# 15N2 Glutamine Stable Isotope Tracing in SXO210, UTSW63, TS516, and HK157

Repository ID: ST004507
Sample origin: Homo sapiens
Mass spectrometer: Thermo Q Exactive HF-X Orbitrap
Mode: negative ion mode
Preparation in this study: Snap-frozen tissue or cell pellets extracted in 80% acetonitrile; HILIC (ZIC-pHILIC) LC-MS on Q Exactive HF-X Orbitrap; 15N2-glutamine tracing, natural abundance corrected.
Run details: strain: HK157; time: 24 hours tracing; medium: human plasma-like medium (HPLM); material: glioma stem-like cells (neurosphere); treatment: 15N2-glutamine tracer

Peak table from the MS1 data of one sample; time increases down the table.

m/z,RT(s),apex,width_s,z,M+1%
336.327,65,4.8e5,6,1,17
269.248,66,8.1e5,11,-,-
416.022,66,7.4e5,6,-,-
473.282,66,5.9e5,8,1,30
305.215,66,5.5e5,9,-,-
225.072,66,4.5e5,6,-,-
790.561,66,4.4e5,17,1,64
236.096,66,4.2e5,8,-,-
299.201,66,4.1e5,15,1,20
321.174,66,4.1e5,8,1,15
435.957,66,3.9e5,6,-,-
279.163,66,3.7e5,7,-,-
396.348,66,3.6e5,5,-,-
789.548,66,3.6e5,19,-,-
212.979,66,3.2e5,5,-,-
269.131,66,3.0e5,7,-,-
213.018,66,3.0e5,6,-,-
211.134,66,2.9e5,7,-,-
251.201,66,2.9e5,8,-,-
750.545,66,2.9e5,16,-,-
209.085,66,2.8e5,5,-,-
249.153,66,2.7e5,6,-,-
226.181,66,2.7e5,10,-,-
722.513,66,2.3e5,17,1,46
225.186,66,2.3e5,11,-,-
659.412,66,2.3e5,15,1,44
305.248,66,2.2e5,9,-,-
764.524,66,1.9e5,17,-,-
835.534,66,1.9e5,17,-,-
305.179,66,1.9e5,5,-,-
239.060,66,1.8e5,8,-,-
319.231,66,1.8e5,6,-,-
842.592,66,1.7e5,5,1,32
714.508,66,1.6e5,11,-,-
267.233,66,1.6e5,10,-,-
233.154,66,1.6e5,13,-,-
309.153,66,1.5e5,10,-,-
301.166,66,1.5e5,7,-,-
279.127,66,1.5e5,5,-,-
367.358,66,1.4e5,8,-,-
740.523,66,1.4e5,8,-,-
846.622,66,1.4e5,5,-,-
163.076,66,1.4e5,13,-,-
421.226,66,1.4e5,10,-,-
321.210,66,1.3e5,11,-,-
773.533,66,1.3e5,9,-,-
70.817,66,1.1e5,13,-,-
186.113,66,1.1e5,6,-,-
74.033,66,1.0e5,17,-,-
239.129,66,1.0e5,7,-,-
726.544,66,9.9e4,9,-,-
187.097,66,9.6e4,24,-,-
350.306,66,8.7e4,14,-,-
309.280,66,8.4e4,13,-,-
295.227,66,8.1e4,11,-,-
698.513,66,7.9e4,9,-,-
793.559,66,7.8e4,9,-,-
195.139,66,7.5e4,8,-,-
746.513,66,6.9e4,15,-,-
237.124,66,6.8e4,7,-,-
101.042,66,6.7e4,19,-,-
818.592,67,7.7e5,17,1,44
293.179,67,6.9e5,9,1,15
840.576,67,4.9e5,17,-,-
213.186,67,4.1e5,10,-,-
816.576,67,3.5e5,10,1,59
838.561,67,3.3e5,16,1,61
742.539,67,3.3e5,18,-,-
309.174,67,3.2e5,9,-,-
760.513,67,3.1e5,17,1,38
748.529,67,3.1e5,8,1,44
786.529,67,3.0e5,16,1,51
861.550,67,2.8e5,9,1,43
836.545,67,2.8e5,17,-,-
258.179,67,2.7e5,11,-,-
766.539,67,2.6e5,16,-,-
844.607,67,2.6e5,15,1,58
299.259,67,2.6e5,15,-,-
883.534,67,2.5e5,8,1,67
716.524,67,2.5e5,21,1,42
744.556,67,2.1e5,18,1,44
752.561,67,2.0e5,21,1,61
509.288,67,2.0e5,15,-,-
834.528,67,2.0e5,11,-,-
353.200,67,1.9e5,10,-,-
96.960,67,1.9e5,13,-,-
768.555,67,1.6e5,8,1,59
833.519,67,1.5e5,13,-,-
218.986,67,1.5e5,7,-,-
165.041,67,1.5e5,10,-,-
239.201,67,1.4e5,9,-,-
295.137,67,1.4e5,8,-,-
863.565,67,1.3e5,17,-,-
778.576,67,1.3e5,14,-,-
307.158,67,1.3e5,10,-,-
810.529,67,1.3e5,17,-,-
700.529,67,1.2e5,19,-,-
348.038,67,1.2e5,162,-,-
204.088,67,1.1e5,9,-,-
814.560,67,1.1e5,14,-,-
747.518,67,1.1e5,16,-,-
183.012,67,1.0e5,22,-,-
405.249,67,9.7e4,5,-,-
764.545,67,9.2e4,21,-,-
222.079,67,8.8e4,6,-,-
79.957,67,8.6e4,6,-,-
323.189,67,7.9e4,10,-,-
776.560,67,7.8e4,17,-,-
913.581,67,7.2e4,10,-,-
101.079,67,6.5e4,38,-,-
236.105,67,6.2e4,39,-,-
332.174,67,5.9e4,6,-,-
198.014,67,4.8e4,11,-,-
255.308,69,7.3e5,10,1,17
283.352,69,3.3e5,10,1,19
303.233,69,2.6e5,10,-,-
265.157,69,2.4e5,8,-,-
237.080,69,1.9e5,11,-,-
812.545,69,1.9e5,17,1,48
239.096,69,1.8e5,10,-,-
224.849,69,1.7e5,13,-,-
255.254,69,1.3e5,13,-,-
307.195,69,1.2e5,7,-,-
102.019,69,9.6e4,30,-,-
794.571,69,9.3e4,10,-,-
397.226,69,8.9e4,11,-,-
300.075,69,7.8e4,7,-,-
386.977,69,7.3e4,10,-,-
116.934,69,7.1e4,39,-,-
185.991,69,6.7e4,7,-,-
71.014,69,5.0e4,10,-,-
255.156,70,5.6e5,9,1,15
269.212,70,3.6e5,14,-,-
283.174,70,2.7e5,11,-,-
276.069,70,1.6e5,7,-,-
317.250,70,1.5e5,13,-,-
145.015,70,8.3e4,32,-,-
774.542,70,6.6e4,10,-,-
211.056,71,6.2e5,7,-,-
271.228,71,2.1e5,19,-,-
841.580,71,2.1e5,17,-,-
107.956,71,1.9e5,7,-,-
351.221,71,1.5e5,16,-,-
837.548,71,1.5e5,18,-,-
221.131,71,1.5e5,13,-,-
762.585,71,1.5e5,27,-,-
859.534,71,1.4e5,13,1,56
889.573,71,1.4e5,15,-,-
751.548,71,1.4e5,11,-,-
241.054,71,1.3e5,9,-,-
767.543,71,1.1e5,15,-,-
145.050,71,1.0e5,19,-,-
687.544,71,1.0e5,31,-,-
99.009,71,8.4e4,17,-,-
345.281,71,7.0e4,6,-,-
241.108,71,6.9e4,7,-,-
811.533,71,6.6e4,15,-,-
173.082,71,5.6e4,8,-,-
770.570,71,4.8e4,7,-,-
233.041,71,4.4e4,11,-,-
788.545,72,6.8e5,18,-,-
276.111,72,3.6e5,29,2,33
269.139,72,2.2e5,11,-,-
780.591,72,1.2e5,10,-,-
241.181,72,8.8e4,13,-,-
197.154,72,8.2e4,10,-,-
255.197,72,7.9e4,9,-,-
304.236,72,7.8e4,7,-,-
307.264,72,7.4e4,10,-,-
113.061,72,7.3e4,21,-,-
313.238,72,6.4e4,8,-,-
85.999,72,6.0e4,33,-,-
379.252,72,5.9e4,32,-,-
864.572,72,5.4e4,15,-,-
283.289,72,4.8e4,10,-,-
353.210,72,4.4e4,9,-,-
185.154,73,6.3e5,10,1,10
162.982,73,2.3e5,6,-,-
165.979,73,1.9e5,9,-,-
251.141,73,1.4e5,11,-,-
181.035,73,1.2e5,31,-,-
118.992,73,1.0e5,6,-,-
168.993,73,9.3e4,13,-,-
127.003,73,8.6e4,14,-,-
99.045,73,8.4e4,22,-,-
227.108,73,7.6e4,9,-,-
263.047,73,7.2e4,8,-,-
699.497,73,6.9e4,25,-,-
283.191,73,6.5e4,9,-,-
171.066,73,6.2e4,8,-,-
125.001,74,3.9e5,5,-,-
245.936,74,3.4e5,7,-,-
255.311,74,2.7e5,11,-,-
87.009,74,2.4e5,42,-,-
251.032,74,2.4e5,169,-,-
155.071,74,1.4e5,16,-,-
421.942,74,1.2e5,10,-,-
244.137,74,1.2e5,13,-,-
228.018,74,1.1e5,8,-,-
796.587,74,5.8e4,13,-,-
